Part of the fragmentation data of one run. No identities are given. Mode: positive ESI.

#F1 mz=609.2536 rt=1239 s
{"peak_list": {"591.256": 100.00,"592.276": 39.75,"532.245": 19.96,"531.236": 15.39,"592.450": 14.29,"499.283": 12.09,"560.235": 10.08,"593.367": 10.08,"355.214": 9.89,"522.260": 9.89}}

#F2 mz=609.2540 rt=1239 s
{"peak_list": {"591.261": 100.00,"592.258": 43.22,"559.225": 21.51,"549.235": 19.41,"550.236": 16.71,"531.222": 13.78,"485.228": 13.57,"418.222": 11.90,"592.465": 11.27,"522.192": 11.07}}

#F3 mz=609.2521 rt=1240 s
{"peak_list": {"591.248": 100.00,"592.268": 34.45,"559.212": 16.67,"577.247": 12.70,"550.265": 11.90,"486.224": 10.32,"550.330": 9.84,"532.252": 9.04,"578.274": 9.04,"531.219": 8.25}}

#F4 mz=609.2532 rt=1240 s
{"peak_list": {"591.252": 100.00,"592.269": 29.02,"531.234": 18.86,"550.272": 15.82,"607.361": 11.36,"559.226": 11.16,"549.262": 10.95}}

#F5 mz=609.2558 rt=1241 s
{"peak_list": {"591.253": 100.00,"592.323": 25.58,"592.274": 25.22,"591.387": 15.06,"593.242": 14.69,"559.257": 13.61,"531.210": 10.70,"549.245": 10.70}}

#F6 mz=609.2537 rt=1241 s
{"peak_list": {"591.256": 100.00,"592.256": 21.81,"559.229": 15.26,"532.220": 14.28,"591.408": 13.12,"531.228": 12.74}}

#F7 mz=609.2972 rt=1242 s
{"peak_list": {"591.253": 100.00,"592.262": 57.33,"531.238": 29.89,"592.338": 19.21,"600.260": 16.78,"595.234": 15.56,"607.105": 15.56,"549.234": 14.94}}

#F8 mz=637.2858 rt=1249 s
{"peak_list": {"581.243": 100.00,"582.246": 26.34,"393.094": 9.41,"525.194": 8.10,"581.409": 7.64,"583.247": 6.89,"583.308": 6.24,"337.014": 5.31}}

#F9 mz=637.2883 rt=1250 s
{"peak_list": {"581.247": 100.00,"582.255": 40.37,"525.175": 8.22,"583.251": 8.22,"337.012": 5.93,"393.078": 5.93,"526.190": 5.20}}

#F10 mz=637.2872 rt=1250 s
{"peak_list": {"581.243": 100.00,"582.229": 35.56,"525.188": 12.83,"583.236": 8.26}}

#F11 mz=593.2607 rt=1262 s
{"peak_list": {"593.269": 100.00,"591.259": 21.72,"591.341": 7.48,"147.112": 6.66,"337.202": 6.25,"199.151": 5.02}}

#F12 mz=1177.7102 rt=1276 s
{"peak_list": {"469.329": 100.00,"470.329": 30.49,"451.319": 14.65,"511.339": 7.45,"471.332": 5.65,"423.331": 4.99,"452.327": 4.75,"424.327": 3.56,"425.344": 3.04,"512.340": 2.58}}

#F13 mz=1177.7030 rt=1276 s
{"peak_list": {"469.328": 100.00,"470.333": 23.99,"451.318": 16.94,"511.324": 6.60,"452.321": 5.32,"529.349": 4.13,"423.323": 3.34,"425.340": 2.94,"471.336": 2.72,"371.221": 2.23}}

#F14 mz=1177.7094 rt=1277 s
{"peak_list": {"469.330": 100.00,"470.336": 28.66,"451.319": 18.81,"452.315": 6.41,"423.321": 5.93,"511.346": 5.32,"471.331": 4.58,"529.337": 4.27,"512.340": 3.60,"425.337": 2.84}}

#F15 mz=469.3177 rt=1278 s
{"peak_list": {"423.325": 100.00,"209.094": 61.28,"307.204": 53.12,"325.211": 45.87,"451.319": 41.67,"279.204": 41.55,"311.200": 38.40,"405.313": 37.16,"155.083": 33.98,"213.095": 28.32}}

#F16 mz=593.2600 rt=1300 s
{"peak_list": {"533.252": 100.00,"534.250": 39.20,"577.184": 22.92,"533.378": 21.60,"576.246": 17.94,"406.351": 17.28}}

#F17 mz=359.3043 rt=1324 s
{"peak_list": {"85.100": 100.00,"95.085": 89.75,"71.085": 79.20,"83.084": 38.16,"109.100": 37.70,"97.102": 33.59,"81.070": 30.20,"111.116": 22.40,"267.267": 22.00,"67.053": 20.98}}

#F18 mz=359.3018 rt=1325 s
{"peak_list": {"85.100": 100.00,"71.086": 93.65,"95.084": 91.80,"109.102": 58.79,"83.085": 46.09,"97.100": 36.87,"81.070": 31.88,"267.274": 25.66,"123.117": 20.67,"69.069": 19.63}}

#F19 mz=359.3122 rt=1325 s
{"peak_list": {"71.085": 100.00,"95.085": 75.83,"85.101": 74.32,"109.100": 41.14,"81.070": 35.86,"83.083": 32.86,"67.053": 21.26,"97.101": 21.06,"123.115": 19.76,"341.305": 17.83}}

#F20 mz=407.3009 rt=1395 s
{"peak_list": {"179.104": 100.00,"107.087": 21.83,"135.115": 18.65,"161.096": 18.36,"180.112": 14.43,"93.071": 8.46,"162.095": 7.50,"109.106": 6.73,"69.069": 6.45,"133.103": 6.15}}

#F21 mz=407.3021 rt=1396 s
{"peak_list": {"179.105": 100.00,"133.099": 30.74,"161.096": 27.22,"93.068": 19.85,"180.108": 18.99,"107.086": 12.81,"109.103": 8.64,"135.117": 6.40,"115.069": 6.30,"197.117": 5.98}}

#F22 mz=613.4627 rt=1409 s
{"peak_list": {"335.256": 100.00,"261.219": 79.24,"337.267": 51.20,"323.251": 47.57,"596.471": 40.65,"159.119": 39.83,"333.235": 35.37,"133.115": 34.96,"595.472": 32.52,"109.100": 30.09}}

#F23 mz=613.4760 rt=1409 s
{"peak_list": {"613.481": 100.00,"335.255": 17.93,"333.234": 16.37,"261.227": 14.15,"595.490": 12.92,"596.490": 12.36,"259.193": 11.47,"135.115": 10.25,"95.082": 8.80,"336.258": 7.79}}

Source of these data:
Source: Eremophila oppositifolia
MS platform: micrOTOF-Q II
Sample: setting: eremean; material: leaf extract; phylogenetic clade: h
Project: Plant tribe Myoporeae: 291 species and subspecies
